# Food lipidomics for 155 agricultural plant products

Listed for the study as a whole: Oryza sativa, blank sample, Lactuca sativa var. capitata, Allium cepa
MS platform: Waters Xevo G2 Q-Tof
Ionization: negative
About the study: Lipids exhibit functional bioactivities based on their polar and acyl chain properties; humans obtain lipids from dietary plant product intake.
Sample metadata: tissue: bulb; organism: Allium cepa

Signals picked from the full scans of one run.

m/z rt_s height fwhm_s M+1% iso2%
144.878 198 2.4e2 3 - -
633.443 198 1.8e2 1 - -
819.580 198 2.2e2 2 - -
697.466 198 2.9e2 2 - -
692.443 198 2.7e2 1 - -
123.055 198 2.7e2 2 - -
101.931 198 2.5e2 2 - -
115.918 198 2.1e2 1 - -
222.840 199 2.7e2 3 - -
162.837 199 2.1e2 1 - -
261.893 199 4.7e2 2 - -
153.868 199 3.8e2 2 - -
144.882 199 3.4e2 2 - -
670.450 199 5.7e2 2 - -
412.195 199 4.0e2 2 - -
257.822 200 4.3e2 4 - -
142.879 200 4.1e2 2 - -
695.463 200 4.0e2 2 - -
255.823 200 4.0e2 2 - -
199.806 200 4.0e2 2 - -
694.459 200 2.4e2 4 - -
845.577 200 5.5e2 6 - -
757.533 200 3.3e2 2 - -
320.710 200 2.7e2 3 - -
673.472 200 1.9e2 1 - -
748.512 200 3.6e2 1 - -
695.472 200 2.2e2 4 - -
693.455 201 5.9e2 6 - -
756.519 201 5.2e2 5 - -
772.525 201 4.0e2 3 - -
694.449 201 2.3e2 2 - -
842.562 201 4.4e2 3 - -
322.712 202 3.3e2 5 - -
696.482 202 2.3e2 5 - -
754.513 202 1.9e2 5 - -
148.051 202 1.7e2 7 - -
638.434 203 4.4e2 4 - -
841.525 203 1.9e2 3 - -
738.274 204 3.5e2 3 - -
615.408 204 2.7e2 6 - -
